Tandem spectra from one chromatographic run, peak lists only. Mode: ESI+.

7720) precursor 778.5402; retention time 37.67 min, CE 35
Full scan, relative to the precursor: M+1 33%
# big peaks
413.0524, 427.3979, 500.4453, 518.4312, 558.9599, 563.3328, 632.5592, 652.6146, 719.7880, 760.1922, 760.9739
# mid-size peaks
346.0808, 428.9466, 616.6677

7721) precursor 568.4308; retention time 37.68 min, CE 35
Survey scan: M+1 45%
# big peaks
338.2361, 370.9832, 476.3136
# mid-size peaks
197.2508, 323.2440, 355.1364, 430.3560
# small peaks
171.1713, 209.1768, 223.2303, 225.2029, 259.2868, 305.2741, 550.3303

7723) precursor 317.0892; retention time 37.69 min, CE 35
# big peaks
113.1088, 131.1216, 271.1310, 280.2768, 298.3168, 309.2941
# mid-size peaks
227.0282, 231.1750, 261.0599, 267.2856, 273.0385, 274.1199, 289.2450, 308.2675

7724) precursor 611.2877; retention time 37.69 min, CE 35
# big peaks
397.2836, 398.2609, 448.2183, 449.2128, 578.2711
# mid-size peaks
195.1064, 366.2399, 399.2687, 437.1713, 450.3440, 579.4106
# small peaks
367.2832, 368.1576, 369.1689

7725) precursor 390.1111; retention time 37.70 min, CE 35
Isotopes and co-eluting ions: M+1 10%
# big peaks
308.1033, 349.0203, 372.2746
# mid-size peaks
165.1606, 302.9584, 318.2756, 322.1065, 329.8758, 333.1306, 344.3904, 347.0340, 357.9181, 360.8614, 375.1688

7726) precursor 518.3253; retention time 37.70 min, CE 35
# big peaks
184.1119, 500.3076
# mid-size peaks
501.9321, 502.9993

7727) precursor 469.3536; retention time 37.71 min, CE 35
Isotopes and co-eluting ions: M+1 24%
# big peaks
379.0408, 388.9660, 424.9388, 426.0240, 452.9203, 454.0425
# mid-size peaks
218.9961, 346.9173, 353.1375, 355.1750, 427.9265, 436.9572, 445.8864, 451.1688

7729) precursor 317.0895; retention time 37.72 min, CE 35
# big peaks
131.1004, 226.9247, 261.0465, 280.2911, 298.3103
# mid-size peaks
129.0102, 177.0146, 262.0598, 273.0058, 274.0666, 299.1794
# small peaks
133.1664, 169.0808, 193.1810

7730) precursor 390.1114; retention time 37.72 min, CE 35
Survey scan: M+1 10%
# big peaks
308.0874, 372.2543
# mid-size peaks
164.1812, 321.8217, 345.1516, 346.3181, 349.0702, 371.3924
# small peaks
165.0432, 328.0877, 348.0220, 361.0733, 374.9052, 382.1235

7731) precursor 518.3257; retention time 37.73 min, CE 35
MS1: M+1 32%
# big peaks
184.0855, 500.3227
# mid-size peaks
502.1048, 503.0753

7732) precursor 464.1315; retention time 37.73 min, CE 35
# big peaks
195.0763, 208.0033, 209.1810, 288.0136, 422.7648, 446.3130
# mid-size peaks
210.9681, 376.8817, 407.2755, 420.3825, 428.3404, 435.4975, 441.1492, 447.1039

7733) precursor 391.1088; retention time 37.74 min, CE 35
# big peaks
309.0238, 335.0092, 372.2995, 373.2285, 375.1969
# mid-size peaks
149.0348, 251.2586, 263.0524, 341.1951, 349.7565, 355.3228, 361.1241, 366.2724, 376.0547

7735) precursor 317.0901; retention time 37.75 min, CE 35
# big peaks
131.0712, 260.9435, 280.1136, 298.2065
# mid-size peaks
113.0298, 227.0995, 262.0593, 272.9957, 299.2894
# small peaks
259.2254, 271.1313, 276.2001, 285.0934, 289.0944

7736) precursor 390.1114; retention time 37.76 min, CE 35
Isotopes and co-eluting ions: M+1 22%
# big peaks
308.0258
# mid-size peaks
299.8974, 321.9373, 341.7345, 360.8722, 371.0666, 372.3472, 373.0728
# small peaks
165.1754, 260.8965, 298.0322, 317.9100, 353.0649, 375.2938

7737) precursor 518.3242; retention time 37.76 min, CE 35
# big peaks
500.2830
# mid-size peaks
184.0699, 502.0251, 502.9678

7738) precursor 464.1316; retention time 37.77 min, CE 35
# big peaks
195.2419, 422.7797, 427.8311, 445.3303, 446.2940, 456.0320
# mid-size peaks
209.1181, 293.0868, 325.1429, 350.3136, 365.3820, 404.6755, 417.9382, 432.6641

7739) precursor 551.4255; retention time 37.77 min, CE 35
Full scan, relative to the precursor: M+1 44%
# big peaks
324.2563, 429.4339, 495.1992, 533.4578
# mid-size peaks
187.1332, 211.1589, 221.2747, 263.1950, 265.2500, 275.2163, 345.1819, 397.1520, 504.8923, 532.8041

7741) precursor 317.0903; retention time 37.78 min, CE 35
# big peaks
113.0818, 131.0964, 253.2264, 261.0424, 298.2528
# mid-size peaks
226.8867, 262.0896, 273.0682, 273.9001, 299.0720, 308.0235
# small peaks
129.0370, 153.1089, 161.1280

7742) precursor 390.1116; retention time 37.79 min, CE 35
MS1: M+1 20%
# big peaks
308.1181, 371.3150, 372.2697
# mid-size peaks
164.1953, 165.1423, 294.1468, 322.1220, 334.9667, 344.2166, 358.3426, 360.9914, 373.9412, 375.0833, 381.2300

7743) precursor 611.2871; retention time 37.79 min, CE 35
# big peaks
397.2276, 398.2305, 448.1506, 449.2039, 578.2520
# mid-size peaks
195.0455, 366.2299, 399.2305, 437.2130, 450.1767
# small peaks
236.1670, 368.1952, 369.2445, 579.3188

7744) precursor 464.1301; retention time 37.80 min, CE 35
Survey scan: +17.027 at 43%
# big peaks
209.1062, 287.1684, 352.1773, 407.6943, 417.8150, 422.9885, 440.5115, 445.5213, 446.2565, 454.8971
# mid-size peaks
269.0281, 288.0768, 422.3791, 455.9147

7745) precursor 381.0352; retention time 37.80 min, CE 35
# big peaks
311.9565, 313.0580
# small peaks
340.0479

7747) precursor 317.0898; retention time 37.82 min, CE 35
# big peaks
113.0624, 131.0995, 227.0714, 261.0022, 298.3562
# mid-size peaks
255.1768, 271.2079, 272.9904, 274.0153, 280.3416, 288.0679, 299.3006
# small peaks
262.0542, 310.0946

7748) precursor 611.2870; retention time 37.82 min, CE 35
# big peaks
397.2033, 398.2154, 448.1563, 449.1855, 578.2203
# mid-size peaks
195.1181, 366.2620, 399.2448, 437.1677, 450.2062, 579.2348
# small peaks
236.1769, 365.2505, 369.1606

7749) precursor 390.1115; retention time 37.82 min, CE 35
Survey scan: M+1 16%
# big peaks
307.9354
# mid-size peaks
322.0588, 352.9461, 371.4597, 381.3913, 388.1792
# small peaks
250.2813, 283.2292, 337.0851, 344.1696, 348.1852, 349.0291, 357.3574, 374.8770

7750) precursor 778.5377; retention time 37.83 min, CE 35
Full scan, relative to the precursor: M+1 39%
# big peaks
445.2739, 518.4426, 648.0692, 739.4041, 742.5673, 746.1940, 760.2574, 761.3917
# mid-size peaks
412.9869, 449.8411, 494.5771, 504.1742, 631.1810, 640.1403

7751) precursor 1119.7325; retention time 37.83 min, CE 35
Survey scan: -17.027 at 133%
# big peaks
979.0859, 1035.2539, 1042.8905, 1049.3405, 1070.6116, 1072.4521, 1074.9827, 1078.9769, 1084.8627, 1086.2615, 1091.4867, 1099.4211, 1103.8031, 1104.4565

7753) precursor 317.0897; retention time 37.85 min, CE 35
# big peaks
131.1446, 298.2538
# mid-size peaks
113.1395, 226.9920, 260.9510, 262.0606, 271.1904, 299.3096
# small peaks
129.0520, 161.0442, 242.0654, 280.3474, 301.1134, 308.9504

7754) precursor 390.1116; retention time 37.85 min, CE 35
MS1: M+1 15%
# big peaks
308.0009, 372.2251
# mid-size peaks
164.0846, 165.1761, 321.8746, 334.1818, 344.1726, 349.1902
# small peaks
331.3181, 339.1547, 343.0471, 362.1868, 371.2397, 375.9379

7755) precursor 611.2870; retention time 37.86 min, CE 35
# big peaks
397.3896, 398.2552, 448.1785, 449.2113, 578.2241
# mid-size peaks
195.0705, 366.1812, 399.3632, 437.1062, 450.2149
# small peaks
368.2465, 369.2500, 579.1799, 593.2744

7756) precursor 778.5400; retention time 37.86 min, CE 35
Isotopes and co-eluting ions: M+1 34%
# big peaks
281.9807, 408.1451, 499.7989, 500.4045, 518.2166, 556.9050, 603.3520, 633.0205, 689.8010, 742.9234, 759.7307, 760.5641
# mid-size peaks
662.8494, 676.9287

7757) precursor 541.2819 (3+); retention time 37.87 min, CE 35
# big peaks
736.5811
# mid-size peaks
491.3566
# small peaks
497.8521, 509.6509, 525.8226, 680.1219, 737.4457

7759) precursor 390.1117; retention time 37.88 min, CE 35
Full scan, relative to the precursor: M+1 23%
# big peaks
308.0111, 344.0652, 372.3873
# mid-size peaks
164.1152, 165.2030, 210.0893, 322.0118, 323.0153, 330.4050, 334.9081, 361.1895, 371.1905, 375.1765, 380.8436

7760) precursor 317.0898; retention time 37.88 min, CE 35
# big peaks
131.1744, 227.0913, 260.9620, 298.2176
# mid-size peaks
113.0012, 253.0733, 271.1298, 273.8779, 289.0750, 296.2077
# small peaks
218.8347, 273.1250, 279.8551, 288.1728

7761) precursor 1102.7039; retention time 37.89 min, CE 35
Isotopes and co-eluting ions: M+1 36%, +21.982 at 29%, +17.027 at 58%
# big peaks
665.2200, 666.2745, 1044.4871, 1084.6060
# mid-size peaks
485.2681, 486.3227, 607.3624, 647.3287, 648.3972, 1083.8638
# small peaks
608.4252, 892.4250, 893.4320, 989.4688

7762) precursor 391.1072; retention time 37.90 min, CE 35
# big peaks
281.1439, 292.9320, 300.6915, 333.9475, 345.2088, 355.3086, 359.1688, 362.6774, 372.3163, 373.3772, 374.8782, 375.9368, 377.0592, 381.8610

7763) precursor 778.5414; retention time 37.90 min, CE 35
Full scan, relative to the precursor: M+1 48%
# big peaks
500.3401, 508.6774, 518.2875, 632.6907, 689.7958, 705.2570, 731.7545, 742.2822, 757.4451, 760.3093, 761.2292, 762.1491, 762.9020, 765.4584

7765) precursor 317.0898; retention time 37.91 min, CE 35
# big peaks
131.0957, 298.2243
# mid-size peaks
227.0417, 261.0650, 271.2843, 272.7864, 286.9573, 292.8747, 299.2593
# small peaks
128.9757, 274.2363, 280.2683, 289.1286, 302.0913

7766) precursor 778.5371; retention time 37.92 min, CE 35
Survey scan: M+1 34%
# big peaks
444.0012, 500.2760, 518.2765, 548.9008, 556.2386, 614.0544, 617.3651, 629.8705, 631.1517, 732.0641, 739.4051, 760.3073, 762.3329, 764.0729

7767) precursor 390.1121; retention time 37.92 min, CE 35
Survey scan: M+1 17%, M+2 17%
# big peaks
307.9320, 372.3945, 381.2876
# mid-size peaks
164.1315, 321.8504, 343.1902, 348.9896, 353.4095, 358.3524, 362.3858, 366.6911, 371.3539, 374.9908, 387.9555

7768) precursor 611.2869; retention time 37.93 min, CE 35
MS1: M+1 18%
# big peaks
397.2495, 398.2593, 448.1969, 449.2342
# mid-size peaks
195.0808, 366.2693, 369.2261, 399.3408, 437.2205, 450.2099, 578.2951, 579.2479
# small peaks
236.0929, 436.3118

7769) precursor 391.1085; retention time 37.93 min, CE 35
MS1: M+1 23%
# big peaks
148.9740, 335.1078, 349.3880, 372.2787, 373.3643, 376.1186
# mid-size peaks
300.1661, 300.8670, 308.0286, 309.2054, 341.1455, 348.2433, 364.0829, 375.0410

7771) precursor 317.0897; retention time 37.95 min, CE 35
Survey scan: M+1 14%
# big peaks
131.0953, 298.3173
# mid-size peaks
112.8806, 190.7911, 223.0499, 261.9475, 272.9936, 274.3034, 275.7408, 280.2917, 299.3044, 301.0403
# small peaks
267.0008, 284.2605

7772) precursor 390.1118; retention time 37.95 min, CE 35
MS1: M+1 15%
# big peaks
308.0480, 362.0420, 371.1479, 372.3434
# mid-size peaks
277.2378, 287.3519, 297.7650, 317.9081, 321.7462, 346.0386, 349.1376, 362.9141, 368.7802, 373.2956

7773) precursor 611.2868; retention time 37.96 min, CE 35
# big peaks
397.2751, 398.2263, 448.1968, 449.2161
# mid-size peaks
195.0783, 366.2663, 399.1968, 437.1684, 450.1923, 578.3072
# small peaks
236.1010, 365.2823, 368.1688, 369.1680

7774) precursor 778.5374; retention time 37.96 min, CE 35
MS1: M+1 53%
# big peaks
500.1710, 500.7901, 518.3414, 544.2526, 556.1254, 662.3391, 663.4299, 691.1121, 703.9932, 715.7167, 731.9749, 760.4004, 764.0364
# mid-size peaks
281.3172

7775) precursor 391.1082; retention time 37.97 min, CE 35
# big peaks
165.1330, 268.9753, 298.3737, 300.8499, 319.0665, 334.8771, 345.1525, 347.1095, 355.3344, 372.4024, 373.3765, 374.8475, 383.3322
# mid-size peaks
375.9590

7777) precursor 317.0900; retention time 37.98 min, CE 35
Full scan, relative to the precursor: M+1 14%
# big peaks
131.1491, 260.9918, 280.2617, 298.3032, 299.1931
# mid-size peaks
113.1389, 129.0639, 187.0245, 221.1972, 245.1789, 271.2177, 272.9225, 288.9568, 295.2510

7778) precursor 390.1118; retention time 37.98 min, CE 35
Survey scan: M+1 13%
# big peaks
307.9709, 344.0641, 372.4099
# mid-size peaks
165.2148, 279.1181, 322.0630, 326.3556, 343.1847, 348.9169, 362.2749, 375.0957, 375.8934, 381.9025, 383.6533

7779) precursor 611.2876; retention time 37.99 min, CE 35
# big peaks
397.2673, 398.2513, 448.2315, 449.2241, 578.1928
# mid-size peaks
195.1263, 366.2456, 399.2643, 437.1984, 450.3021
# small peaks
365.2267, 369.2203, 436.2462, 579.3265

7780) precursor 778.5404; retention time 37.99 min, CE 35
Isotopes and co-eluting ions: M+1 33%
# big peaks
484.1122, 500.4084, 518.4078, 632.8697, 671.3817, 687.5766, 690.8770, 711.6390, 727.6882, 731.9920, 742.4689, 759.8309, 760.5357, 764.2415

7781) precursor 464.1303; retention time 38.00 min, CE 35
# big peaks
195.0513, 208.1649, 208.9936, 334.2719, 399.6789, 422.9244, 445.4112, 446.3011, 455.1177
# mid-size peaks
288.1840, 298.1507, 379.3167, 429.4723, 453.7048

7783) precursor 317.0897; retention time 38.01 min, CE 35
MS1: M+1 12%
# big peaks
131.0497, 227.1793, 261.0482, 298.3078, 299.1561
# mid-size peaks
106.0953, 113.0183, 209.0437, 253.1802, 271.1066, 276.0229, 289.3030, 308.1832, 309.1723

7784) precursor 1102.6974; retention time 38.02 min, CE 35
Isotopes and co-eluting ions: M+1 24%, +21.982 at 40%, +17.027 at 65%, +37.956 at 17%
# big peaks
665.2545, 666.2722, 1084.7288
# mid-size peaks
485.2728, 486.1819, 607.2495, 647.2496, 648.3455, 892.5103, 893.4636, 1043.6292, 1044.5100, 1083.7457
# small peaks
608.3544

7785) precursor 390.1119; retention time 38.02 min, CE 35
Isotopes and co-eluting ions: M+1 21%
# big peaks
165.1542, 298.1639, 307.8320, 322.0137, 343.1241, 371.2866, 372.1980, 372.8145, 375.0184
# mid-size peaks
164.0563, 183.7920, 302.0310, 349.0464, 375.9605

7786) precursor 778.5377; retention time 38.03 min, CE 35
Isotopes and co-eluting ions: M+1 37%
# big peaks
500.3026, 502.8602, 518.3806, 615.3694, 624.7727, 630.5560, 669.7578, 692.9471, 719.0441, 731.7828, 750.4610, 759.1465, 759.9440, 763.4249

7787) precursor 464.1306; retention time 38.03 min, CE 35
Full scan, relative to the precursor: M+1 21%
# big peaks
195.1832, 209.1166, 399.9812, 406.4007, 445.2831, 446.1490, 455.0523, 455.9676
# mid-size peaks
267.2711, 288.2169, 379.1335, 418.2153, 423.1635, 427.8722

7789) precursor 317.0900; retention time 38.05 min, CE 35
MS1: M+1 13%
# big peaks
113.1400, 131.1360, 226.9516, 261.0496, 298.2663
# mid-size peaks
262.1837, 270.8380, 273.2535, 274.0879, 280.1785, 286.7737, 292.0705, 299.2059
# small peaks
301.1578

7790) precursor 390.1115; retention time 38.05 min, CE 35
# big peaks
308.0165, 344.1897, 371.3086, 372.2011
# mid-size peaks
164.0227, 321.6735, 354.2030, 373.9823, 375.0523, 381.0520
# small peaks
301.2650, 317.1161, 347.2611, 361.9430

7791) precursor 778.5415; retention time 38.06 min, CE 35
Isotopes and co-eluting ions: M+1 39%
# big peaks
304.1988, 370.8004, 413.1002, 447.1835, 500.1261, 556.2017, 633.0421, 740.1876, 741.9510, 760.3348, 763.3789, 764.2460, 765.3530, 768.1774

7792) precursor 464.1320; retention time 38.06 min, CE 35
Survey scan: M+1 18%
# big peaks
364.4296, 422.8170, 446.3449
# mid-size peaks
194.0832, 195.1168, 300.2677, 365.2343, 377.6854, 399.3162, 399.9408, 429.3916, 445.6575, 447.5211, 448.8853

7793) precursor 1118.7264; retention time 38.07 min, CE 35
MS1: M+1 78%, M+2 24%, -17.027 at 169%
# big peaks
1049.4771, 1060.9680, 1075.3215, 1081.7135, 1100.2308, 1104.2904
# mid-size peaks
488.0574, 646.2058, 884.8795, 959.2972, 960.2979, 1038.3748, 1062.3169, 1105.4087

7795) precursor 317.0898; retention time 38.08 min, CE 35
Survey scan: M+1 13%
# big peaks
131.1000, 260.9184, 298.2896
# mid-size peaks
257.2045, 271.1823, 279.1111, 280.2677, 299.2787
# small peaks
201.0160, 227.0570, 262.1561, 269.9742, 294.8149, 303.1023

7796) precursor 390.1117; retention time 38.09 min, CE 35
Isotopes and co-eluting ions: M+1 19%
# big peaks
307.9862, 372.3844
# mid-size peaks
343.2877, 349.3002, 361.2984, 371.2725, 374.6554, 375.9394, 380.8707, 381.7812
# small peaks
317.9872, 344.1823, 347.1892, 348.6740

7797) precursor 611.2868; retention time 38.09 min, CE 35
# big peaks
397.1946, 398.2142, 448.2778, 449.2133, 578.2476
# mid-size peaks
195.0496, 366.2558, 369.1429, 399.2233, 437.2081, 450.2382
# small peaks
196.1524, 436.2018, 579.3535

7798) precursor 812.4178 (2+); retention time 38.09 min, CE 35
# big peaks
680.9995, 736.8888, 737.5851
# mid-size peaks
666.7270, 680.2684, 723.6899, 788.8401, 794.1499, 802.7510, 1165.6094, 1166.6404
# small peaks
738.5740, 789.5672, 1223.5586

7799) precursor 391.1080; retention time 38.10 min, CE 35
# big peaks
149.1672, 307.1374, 334.8813, 346.2536, 372.3260, 373.2870, 375.1991, 376.0362, 381.4499
# mid-size peaks
305.2031, 336.2288, 345.0316, 349.0823, 359.3088

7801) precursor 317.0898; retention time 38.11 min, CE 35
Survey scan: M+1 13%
# big peaks
113.1350, 131.0773, 298.2216
# mid-size peaks
227.0491, 261.1555, 273.1195, 274.1128, 299.3060
# small peaks
129.0902, 195.0726, 259.1625, 270.7973, 276.0446, 309.6662

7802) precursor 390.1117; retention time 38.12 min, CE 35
# big peaks
308.1020, 372.1639
# mid-size peaks
165.1630, 297.7775, 317.9146, 319.3739, 321.8754, 344.2981, 361.3894, 362.3920, 368.3708, 374.9684, 380.8012
# small peaks
317.0749

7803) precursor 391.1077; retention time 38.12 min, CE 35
# big peaks
149.0620, 278.8995, 299.0899, 319.0072, 372.3636, 373.2428, 375.1927
# mid-size peaks
307.9841, 336.1666, 353.1734, 366.0637, 376.0676, 382.2596, 385.4544

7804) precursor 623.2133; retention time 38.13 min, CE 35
# big peaks
411.2311
# mid-size peaks
195.1664, 355.7720, 379.2874, 448.3336, 558.8652, 577.0916, 591.3535, 593.3588, 604.4489, 605.2339, 607.3853
# small peaks
413.2807, 606.5264

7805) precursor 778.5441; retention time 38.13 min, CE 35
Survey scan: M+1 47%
# big peaks
282.2269, 500.5614, 557.0186, 629.9775, 646.4194, 681.1913, 684.8102, 689.1379, 703.7672, 731.8666, 741.5158, 760.1971
# mid-size peaks
632.8858, 672.8583

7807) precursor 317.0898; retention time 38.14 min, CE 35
# big peaks
131.0858, 227.0551, 261.1593, 298.2015
# mid-size peaks
113.1161, 280.2346, 299.2115, 308.9762
# small peaks
145.0594, 155.0146, 175.1566, 191.1451, 271.1277, 279.0942

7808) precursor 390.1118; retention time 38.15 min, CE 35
# big peaks
308.0203, 321.9948, 372.2032, 375.1352, 376.1922, 380.4669
# mid-size peaks
164.1483, 165.1934, 274.0894, 344.9993, 349.1964, 361.1759, 362.2131, 373.3595

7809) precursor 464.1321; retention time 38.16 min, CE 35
# big peaks
194.0776, 194.9928, 208.8598, 288.0077, 319.0447, 350.4060, 365.3064, 371.9004, 382.2831, 382.9809, 434.8277, 445.3357, 446.0433, 448.0736

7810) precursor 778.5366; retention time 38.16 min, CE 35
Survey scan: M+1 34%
# big peaks
371.1738, 379.1393, 500.3644, 518.4818, 632.6755, 663.2229, 712.8651, 719.6146, 731.9963, 757.3228, 760.2684, 761.5165, 762.5314
# mid-size peaks
701.5941

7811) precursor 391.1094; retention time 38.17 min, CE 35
# big peaks
243.0656, 347.1982, 365.9831, 369.2084, 372.3791, 373.3347, 374.8392, 375.9249, 377.1002
# mid-size peaks
220.8799, 318.9865, 336.1814, 341.7819, 346.1501

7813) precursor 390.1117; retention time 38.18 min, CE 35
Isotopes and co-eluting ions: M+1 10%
# big peaks
307.9479, 371.3457, 372.2634
# mid-size peaks
164.0170, 279.1417, 346.1567, 349.2268, 358.2049, 361.0601, 362.9449, 368.0870, 369.1546, 374.2377, 375.0787

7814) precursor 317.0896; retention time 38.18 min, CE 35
# big peaks
131.0736, 261.1272, 298.2468
# mid-size peaks
113.1529, 227.0531, 262.0494, 262.9935, 272.8634, 275.8618, 279.0668, 280.3132, 299.2585, 301.2348, 308.7528

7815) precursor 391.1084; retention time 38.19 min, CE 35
# big peaks
165.0990, 221.0889, 297.9920, 300.8630, 309.0804, 318.7972, 334.0682, 337.1866, 340.9608, 344.9678, 363.2660, 373.3679, 375.0005, 376.1351

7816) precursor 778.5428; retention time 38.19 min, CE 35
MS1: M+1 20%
# big peaks
281.2605, 500.3348, 732.1005, 759.9427
# mid-size peaks
395.2396, 538.7676, 561.0024, 569.3976, 631.3330, 664.6364, 718.5587, 739.9376, 746.3503, 762.1774

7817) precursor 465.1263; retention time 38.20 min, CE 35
# big peaks
372.8309, 423.8868, 437.7773, 441.9224, 446.5152, 447.2818, 455.7667
# mid-size peaks
196.0854, 294.9870, 398.7533, 400.7166, 411.0401, 418.9386, 457.4301

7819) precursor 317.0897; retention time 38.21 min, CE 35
# big peaks
131.1325, 260.9061, 298.3138, 299.2474
# mid-size peaks
113.0357, 227.1653, 253.3126, 261.9744, 271.1624, 273.0654, 274.2195, 279.0947, 280.3256, 301.1407

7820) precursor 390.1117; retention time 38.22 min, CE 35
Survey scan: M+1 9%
# big peaks
307.9630, 349.2975, 371.7153, 372.4174, 375.1524
# mid-size peaks
136.0569, 251.1619, 277.0748, 299.8672, 322.0618, 343.8158, 347.2846, 366.7283, 387.1414

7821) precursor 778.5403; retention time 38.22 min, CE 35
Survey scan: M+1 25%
# big peaks
301.1505, 414.8463, 430.9777, 500.4052, 625.0611, 632.8516, 688.8912, 732.2628, 736.0355, 751.3282, 757.8653, 760.5927, 761.5385, 765.4395

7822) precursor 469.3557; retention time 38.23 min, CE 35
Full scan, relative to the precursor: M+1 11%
# big peaks
424.9902, 426.0325, 453.0377, 454.1058
# mid-size peaks
338.9954, 355.0369, 378.9586, 423.1374, 428.0904, 437.0839, 451.1364, 452.3637, 455.0062
# small peaks
411.2054

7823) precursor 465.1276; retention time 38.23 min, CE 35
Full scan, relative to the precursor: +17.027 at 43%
# big peaks
380.1639, 423.9265, 441.8761, 446.3882, 447.1946, 449.2898, 456.2599
# mid-size peaks
351.3898, 352.4240, 374.9125, 420.7663, 435.0128, 443.1458, 447.9635

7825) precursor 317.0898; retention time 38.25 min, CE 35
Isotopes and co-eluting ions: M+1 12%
# big peaks
131.1621, 260.9376, 280.1628, 298.1672, 299.3110
# mid-size peaks
147.0716, 214.2599, 227.1723, 258.3120, 262.0262, 271.2685, 272.8564, 276.0371, 308.8892

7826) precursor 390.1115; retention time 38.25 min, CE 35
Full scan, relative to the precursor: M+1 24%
# big peaks
297.8233, 307.9440
# mid-size peaks
165.0321, 309.2392, 321.8860, 344.2992, 346.3017, 349.0401, 358.9845, 369.3505, 371.1834, 372.4587, 373.3489, 375.0365

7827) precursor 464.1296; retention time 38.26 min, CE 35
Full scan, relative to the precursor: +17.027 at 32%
# big peaks
195.0373, 209.0280, 288.2559, 310.3663, 364.2037, 382.8146, 423.2523, 440.4513, 442.2271, 445.4030, 446.3217, 449.0245
# mid-size peaks
334.2594, 391.6609

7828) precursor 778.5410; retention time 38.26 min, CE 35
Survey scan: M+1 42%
# big peaks
500.3404, 500.9648, 511.9462, 518.3398, 557.8812, 631.0693, 688.0072, 731.6136, 732.2759, 739.8354, 742.9072, 746.5802, 759.8752, 762.2770

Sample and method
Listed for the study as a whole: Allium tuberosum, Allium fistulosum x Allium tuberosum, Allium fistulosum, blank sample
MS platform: LTQ-FT (Thermo Fisher Scientific)
Sample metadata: organism: Allium fistulosum; cultivar: Nissatonegi; tissue: leaf
Project: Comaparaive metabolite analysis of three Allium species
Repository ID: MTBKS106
